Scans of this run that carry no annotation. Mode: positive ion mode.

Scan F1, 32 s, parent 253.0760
84.960=5.0
133.035=5.1
161.029=100.0
179.040=4.2
188.955=2.5
198.940=2.5
207.071=15.4
216.950=30.9
234.961=45.6
234.998=2.6
235.962=2.3

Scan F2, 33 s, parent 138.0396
56.965=38.5
84.960=100.0
97.991=4.3
102.970=13.1
115.024=8.3
133.034=20.8

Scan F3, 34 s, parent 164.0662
82.014=10.6
100.024=58.9
105.022=12.5
107.001=3.2
117.021=2.3
118.035=19.4
123.032=4.6
123.040=5.5
133.016=4.0
133.034=3.1
135.032=100.0
136.035=7.6
141.051=2.1
146.030=6.0
153.042=32.4
154.046=2.6
158.048=2.9

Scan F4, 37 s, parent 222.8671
96.922=32.2
160.097=2.2
164.930=100.0
204.123=3.2

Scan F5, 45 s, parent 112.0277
56.965=15.9
57.034=7.6
67.054=3.3
69.034=2.2
70.029=3.4
70.065=2.4
75.010=16.1
75.044=2.4
84.015=100.0
84.081=2.2
90.015=4.8
93.020=78.4
94.065=2.6
95.049=2.1
95.060=3.9
99.020=4.3

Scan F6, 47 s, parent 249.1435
126.954=7.5
130.086=4.2
140.970=3.0
144.965=3.0
156.066=4.7
156.965=8.4
158.980=9.7
166.086=9.7
170.081=4.3
172.978=4.1
174.975=100.0
175.977=5.6
182.980=4.3
184.061=2.7
184.097=9.7
186.076=10.8
193.122=2.9
197.991=4.3
200.991=18.9
202.071=11.7
202.108=5.7
203.079=5.1
203.110=2.5
204.086=9.1
212.092=3.2
230.102=12.5
231.105=2.9
249.147=5.1

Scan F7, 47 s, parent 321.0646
149.012=3.5
154.982=3.3
164.985=3.3
172.952=4.6
174.022=3.0
199.008=13.8
211.008=18.6
228.022=4.4
228.980=81.8
229.018=100.0
246.056=5.7
246.989=35.9
247.029=4.1

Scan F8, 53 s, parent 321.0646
149.012=4.1
154.982=4.0
199.008=13.8
211.008=13.5
222.014=3.8
223.014=3.6
228.022=4.9
228.981=41.6
229.018=100.0
246.984=25.0
247.029=3.1

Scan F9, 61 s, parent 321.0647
149.012=4.3
154.982=3.1
184.028=4.3
191.023=5.2
199.008=16.0
202.038=3.0
211.008=17.7
228.022=3.9
228.977=26.7
229.018=100.0
246.980=24.0
247.028=2.4

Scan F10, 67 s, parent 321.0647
149.012=3.9
154.982=3.8
180.997=3.7
191.023=3.1
199.008=12.8
211.008=16.2
228.022=3.7
228.977=29.6
229.018=100.0
246.979=22.6

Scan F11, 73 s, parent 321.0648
161.029=4.0
162.989=5.9
172.992=3.7
199.008=14.2
211.008=12.5
228.021=2.9
228.977=20.7
229.018=100.0
246.979=24.1

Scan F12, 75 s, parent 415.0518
107.950=3.7
145.966=2.7
163.976=15.0
164.985=28.3
177.992=36.6
178.994=2.7
208.002=14.2
238.013=13.1
247.961=9.8
303.987=7.3
304.995=100.0
319.174=2.0
323.006=23.1

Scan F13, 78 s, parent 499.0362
164.984=24.2
203.972=5.3
245.983=2.4
247.962=10.3
261.006=2.6
261.977=2.5
286.985=2.2
303.988=4.6
304.995=100.0
321.998=5.0
323.005=25.3
370.968=2.3
388.981=11.2

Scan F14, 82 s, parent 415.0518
61.926=2.1
90.087=2.1
125.961=3.4
135.946=2.1
145.966=2.6
154.965=2.4
163.976=12.3
164.985=30.1
177.992=40.2
178.994=2.1
189.992=9.8
192.833=2.5
208.003=12.4
221.009=2.5
238.013=12.4
245.982=3.0
247.961=12.2
265.970=3.1
303.987=3.6
304.995=100.0
322.002=2.8
323.006=25.7

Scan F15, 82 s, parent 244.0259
116.964=2.1
146.974=2.1
158.981=5.2
164.985=10.4
198.111=4.2
202.970=3.5
203.000=12.6
218.995=2.9
221.010=100.0
244.026=3.9

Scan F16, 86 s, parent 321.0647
154.982=2.1
162.989=7.2
199.007=12.8
211.008=17.1
221.010=13.7
228.022=5.5
228.968=11.8
229.018=100.0
246.978=15.1
247.028=2.0
302.999=2.5

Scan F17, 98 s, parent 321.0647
154.982=4.4
164.984=2.1
172.992=2.1
199.007=14.5
211.008=14.6
228.021=2.1
228.968=13.1
229.018=100.0
246.979=20.0

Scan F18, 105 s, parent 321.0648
149.012=2.5
199.008=18.8
211.008=13.1
228.968=14.9
229.018=100.0
246.979=25.3
247.030=3.1

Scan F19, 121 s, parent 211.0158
70.958=3.2
88.968=3.6
111.984=7.3
113.964=4.2
123.023=4.2
128.963=2.3
129.995=2.3
135.023=11.6
136.027=7.1
137.028=2.5
146.974=94.4
153.033=3.7
154.037=2.5
154.982=3.0
164.070=4.2
164.984=25.3
169.990=100.0
170.081=3.4
174.042=8.4
175.043=3.1
188.000=9.1

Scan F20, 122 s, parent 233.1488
90.948=3.7
107.951=7.5
125.962=4.1
128.070=3.8
133.966=4.9
140.071=22.6
141.074=2.8
145.966=9.6
148.990=39.3
149.012=3.7
151.976=19.6
160.953=10.9
161.961=3.9
163.977=7.9
164.984=100.0
170.081=4.9
174.127=4.1
186.015=3.0
186.076=46.4
187.079=8.0
188.001=2.8
188.091=3.5
188.128=4.9
191.972=10.8
192.979=74.1
204.007=3.1
209.983=3.4
214.070=4.6

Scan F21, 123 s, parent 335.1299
53.957=0.6
103.936=0.8
115.037=1.2
153.956=0.8
170.081=0.8
176.050=3.6
214.065=9.1
242.060=3.2
242.273=0.7
243.084=15.0
260.024=0.9
260.071=28.7
261.075=5.5
278.081=9.1
279.084=1.6
286.088=0.9
289.132=0.9
335.131=100.0

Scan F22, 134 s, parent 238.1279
57.034=2.5
72.937=2.3
90.948=5.6
103.039=3.1
107.950=4.7
125.961=5.0
129.055=100.0
131.951=3.4
133.966=3.2
145.966=5.0
149.961=9.7
151.977=9.9
163.976=12.5
164.985=4.9
177.992=61.5
179.971=3.2
189.992=2.5
208.003=4.5

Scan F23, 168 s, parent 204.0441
81.000=5.3
121.958=11.0
124.112=2.9
133.008=4.8
139.968=2.0
139.982=4.0
145.008=29.8
151.018=8.2
162.031=2.8
163.018=100.0
181.029=46.1
186.034=2.3

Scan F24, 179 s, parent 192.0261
105.963=10.4
107.960=1.6
128.019=5.3
146.060=63.9
148.037=5.6
149.953=3.6
167.963=1.9
192.026=100.0

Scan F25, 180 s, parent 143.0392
56.965=2.6
60.958=2.8
70.013=3.0
78.997=2.8
79.018=21.4
88.023=15.6
97.008=13.6
97.065=2.8
102.013=6.6
102.022=2.2
120.024=100.0
143.041=3.4

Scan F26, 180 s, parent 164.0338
56.965=1.2
82.014=8.2
97.008=0.9
100.024=41.6
105.033=7.1
112.028=1.0
115.087=11.1
118.035=13.8
118.086=0.9
121.958=6.4
123.040=4.8
123.955=5.2
131.002=2.0
132.049=1.4
135.080=1.0
139.969=1.1
139.981=1.2
141.051=1.5
145.007=1.5
146.024=2.1
146.060=1.9
149.012=5.1
151.018=1.0
164.034=100.0

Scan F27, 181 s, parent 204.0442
81.000=5.3
97.007=2.4
121.958=15.6
124.112=3.0
133.007=4.6
139.982=3.7
144.138=4.6
145.008=36.3
151.018=9.4
160.076=3.8
162.031=2.4
163.018=100.0
181.029=46.8
186.034=3.1

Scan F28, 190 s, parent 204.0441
81.000=4.7
97.008=2.5
121.958=19.0
124.112=2.8
125.002=2.1
133.008=4.1
139.969=2.9
139.982=4.2
140.143=3.1
145.008=34.1
151.018=7.9
162.031=3.4
162.112=7.6
163.018=100.0
181.029=46.7
186.034=2.4

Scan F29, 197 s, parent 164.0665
56.965=2.7
82.014=18.2
100.024=100.0
105.033=15.0
112.028=2.1
115.087=30.3
118.035=33.0
121.958=14.9
123.040=12.6
123.955=8.5
131.002=5.4
132.049=5.6
139.968=2.1
139.982=3.4
141.051=4.4
145.007=2.3
149.012=14.7

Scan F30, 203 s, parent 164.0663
82.014=20.1
100.024=100.0
105.033=14.3
106.037=2.4
112.028=2.1
115.087=26.6
118.035=31.2
121.958=13.4
123.040=10.4
123.955=8.9
131.002=4.7
132.049=5.2
136.075=4.9
139.982=2.1
141.050=4.7
149.012=12.3
164.069=4.0

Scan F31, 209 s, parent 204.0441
81.000=5.5
121.958=16.9
124.112=3.3
133.007=4.2
139.969=4.2
139.982=6.8
145.007=31.6
151.018=8.4
158.117=5.3
162.030=3.1
163.018=100.0
181.028=45.8
186.034=2.6
204.044=3.5

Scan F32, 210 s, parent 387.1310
130.065=2.2
213.043=12.8
231.054=100.0
249.064=44.9
254.070=5.8
289.113=11.7
387.133=9.8

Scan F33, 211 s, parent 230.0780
113.964=3.9
115.086=3.0
116.964=2.0
131.974=0.9
135.023=2.9
142.982=0.8
153.034=1.0
154.982=5.8
155.029=3.2
155.106=1.0
157.990=0.8
164.984=24.2
165.987=2.1
168.998=0.8
172.993=4.0
173.039=2.7
180.997=0.9
184.169=2.8
188.000=8.6
189.002=2.2
199.008=8.0
200.009=2.2
205.987=1.2
209.060=21.7
210.063=3.7
211.007=3.0
212.008=1.0
230.078=100.0

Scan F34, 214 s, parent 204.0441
81.000=4.0
121.958=22.7
124.112=2.3
133.008=4.9
139.968=2.3
139.982=4.9
145.007=35.3
151.018=7.8
162.029=3.5
163.018=100.0
163.039=3.6
181.028=45.3
186.034=2.9
187.086=2.7
204.044=2.4

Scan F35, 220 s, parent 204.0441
81.001=3.7
97.008=2.5
121.958=20.8
124.112=2.3
133.007=4.9
139.969=2.9
139.982=5.4
145.008=34.6
151.018=8.0
162.030=4.0
163.018=100.0
181.028=43.0
186.034=3.4
204.044=2.7

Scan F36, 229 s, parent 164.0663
56.965=2.0
82.014=19.0
100.024=100.0
105.033=8.5
115.087=20.8
118.035=31.2
118.065=3.1
121.958=11.6
123.040=11.5
123.955=6.8
131.002=4.1
132.049=3.1
141.051=4.3
149.012=11.9

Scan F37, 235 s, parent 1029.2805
325.075=11.6
343.085=21.7
369.064=81.8
387.075=100.0
410.091=11.3
548.831=2.1

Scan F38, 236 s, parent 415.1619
227.059=12.0
245.070=100.0
263.080=66.6
268.086=8.1
286.095=3.1
415.164=6.5

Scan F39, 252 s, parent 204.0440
81.000=4.6
97.008=3.1
121.958=37.3
125.002=2.5
133.008=3.9
139.969=6.0
139.981=7.0
145.007=38.7
151.018=8.5
162.031=7.5
163.018=100.0
181.028=47.0
186.035=4.6
192.116=2.5
204.045=3.1

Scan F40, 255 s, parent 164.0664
82.014=18.8
100.024=100.0
105.033=10.0
115.087=23.0
118.035=34.6
121.958=8.2
123.040=13.5
123.955=6.3
131.001=5.2
132.049=3.6
141.051=5.7
149.012=11.9

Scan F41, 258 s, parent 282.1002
81.070=5.3
84.960=28.8
102.970=3.6
109.102=3.3
128.070=2.9
185.049=4.5
199.038=29.2
217.050=100.0
218.052=6.5
223.115=3.2
240.065=4.5
241.074=30.4
259.085=72.9
277.096=23.7

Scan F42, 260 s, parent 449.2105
114.949=3.5
139.112=5.7
149.196=3.8
168.007=4.4
180.940=3.8
203.128=6.6
225.110=15.9
242.198=3.9
247.091=100.0
265.104=4.2
273.220=5.7
280.980=5.3
282.346=4.2
289.327=4.0
383.200=36.2
401.209=15.5
411.195=56.3
430.330=7.0

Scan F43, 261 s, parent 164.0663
82.014=18.3
100.024=100.0
105.033=10.6
115.087=20.8
118.035=33.7
121.958=8.6
123.040=13.8
123.955=5.5
131.001=4.7
132.049=3.7
141.051=5.5
149.012=10.9

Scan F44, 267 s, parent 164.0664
82.014=21.1
100.024=100.0
105.033=9.3
115.087=28.2
118.035=34.1
121.958=9.5
123.040=13.4
123.955=6.3
131.001=5.7
132.049=4.4
141.051=5.7
149.012=14.4

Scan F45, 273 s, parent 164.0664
82.014=18.7
100.024=100.0
105.033=9.8
115.087=24.0
118.035=31.6
121.958=8.4
123.040=13.0
123.955=5.5
131.001=4.6
132.049=3.6
141.051=5.2
149.012=11.3

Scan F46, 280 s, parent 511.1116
100.021=7.6
102.037=2.0
121.028=4.2
143.064=2.5
153.048=4.7
187.036=3.0
242.078=2.8
249.036=100.0
273.069=11.1
275.051=66.9
362.098=2.0
391.092=18.9
511.113=5.1

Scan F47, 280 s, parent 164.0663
82.014=18.3
100.024=100.0
105.033=8.8
115.087=18.1
118.035=32.4
121.958=8.6
123.040=13.8
123.955=5.9
131.002=3.8
132.049=2.2
141.051=5.5
149.012=8.3

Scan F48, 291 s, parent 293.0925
71.049=2.4
81.070=2.9
93.070=4.0
95.085=3.3
107.085=3.8
109.101=3.6
133.101=3.6
145.100=2.6
149.013=3.4
151.112=3.3
175.111=2.6
229.075=16.4
233.096=4.0
247.085=36.3
251.047=100.0
275.200=6.3

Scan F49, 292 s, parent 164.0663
82.014=19.8
100.024=100.0
105.033=8.7
115.087=23.3
118.035=30.2
121.958=9.4
123.040=14.2
123.955=6.7
131.002=5.4
132.049=3.8
141.051=5.4
149.012=11.8

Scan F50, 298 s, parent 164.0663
56.965=2.2
82.014=18.8
100.024=100.0
105.033=8.3
115.087=25.8
118.035=32.9
121.958=8.1
123.040=13.1
123.955=5.4
131.002=4.9
132.049=4.4
141.051=5.1
149.012=12.2

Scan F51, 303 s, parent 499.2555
269.105=12.5
287.116=80.4
305.127=100.0
310.132=6.6
323.136=2.2
328.142=5.8
499.257=10.0

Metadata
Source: Hylobates lar
Instrument: Q Exactive
Run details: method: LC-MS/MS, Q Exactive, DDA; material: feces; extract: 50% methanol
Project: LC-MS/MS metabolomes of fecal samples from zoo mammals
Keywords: Feces
